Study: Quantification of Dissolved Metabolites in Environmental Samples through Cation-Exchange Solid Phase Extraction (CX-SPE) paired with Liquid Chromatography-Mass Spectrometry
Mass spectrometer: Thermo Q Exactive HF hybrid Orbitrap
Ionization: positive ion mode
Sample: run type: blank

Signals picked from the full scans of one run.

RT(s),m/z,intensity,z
688,133.064,2.1e4,-
688,399.891,2.1e4,-
688,185.140,2.0e4,-
688,169.097,2.0e4,-
688,178.109,2.0e4,-
688,438.830,1.8e4,-
688,137.108,1.7e4,-
688,151.050,1.6e4,-
689,140.082,9.3e4,-
689,114.103,8.8e4,-
689,99.092,8.4e4,-
689,130.098,7.8e4,-
689,102.067,6.9e4,-
689,153.114,4.9e4,-
689,151.098,4.9e4,-
689,150.103,4.8e4,-
689,356.881,4.8e4,-
689,137.082,4.6e4,-
689,116.082,3.8e4,-
689,183.124,3.4e4,-
689,155.093,3.3e4,-
689,157.109,3.3e4,-
689,181.109,3.2e4,-
689,141.077,3.0e4,-
689,172.108,2.9e4,-
689,139.098,2.8e4,-
689,88.088,2.5e4,-
689,179.093,2.3e4,-
689,204.125,2.1e4,-
689,208.120,2.1e4,-
689,158.129,2.1e4,-
689,86.072,1.9e4,-
689,197.104,1.9e4,-
689,127.051,1.8e4,-
689,381.110,1.7e4,-
689,181.145,1.6e4,-
689,153.102,1.6e4,-
689,198.149,1.5e4,-
690,416.848,2.4e4,-
690,358.163,1.9e4,-
690,148.097,1.7e4,-
690,474.894,1.7e4,-
690,414.840,1.6e4,-
691,382.878,2.7e4,-
693,291.069,2.5e4,-
693,225.087,2.0e4,-
693,413.267,1.9e4,-
693,478.865,1.8e4,-
693,401.888,1.6e4,-
693,434.039,1.6e4,-
693,106.050,6.1e4,-
693,615.262,1.6e4,-
694,283.140,1.6e4,-
695,210.998,2.9e4,-
698,146.093,6.6e4,-
698,164.107,1.6e4,-
698,103.956,1.6e4,-
701,213.094,3.9e4,-
703,140.082,9.3e4,-
703,114.103,7.9e4,-
703,102.067,7.4e4,-
703,154.098,6.7e4,-
703,142.098,5.6e4,-
703,145.097,5.6e4,-
703,168.113,5.6e4,-
703,137.082,4.4e4,-
703,153.114,4.0e4,-
703,170.093,3.7e4,-
703,152.118,3.7e4,-
703,108.056,2.8e4,-
703,84.081,2.1e4,-
703,85.052,2.1e4,-
703,207.124,2.0e4,-
703,169.097,2.0e4,-
703,133.064,1.9e4,-
703,182.129,1.8e4,-
703,180.113,1.7e4,-
703,177.114,1.6e4,-
704,96.056,7.8e4,-
704,112.062,7.5e4,-
704,120.056,4.5e4,-
704,120.081,2.2e4,-
704,97.051,2.2e4,-
704,106.066,2.2e4,-
704,134.097,2.0e4,-
704,98.097,2.0e4,-
704,144.081,1.9e4,-
704,108.045,1.8e4,-
704,86.097,1.7e4,-
704,192.175,1.5e4,-
705,70.041,2.1e4,-
705,131.163,1.9e4,-
705,210.113,1.8e4,-
705,467.147,1.7e4,-
705,397.399,1.6e4,-
705,135.067,1.6e4,-
707,148.112,1.9e4,-
708,134.072,1.7e4,-
709,103.051,8.4e4,-
709,148.061,4.9e4,-
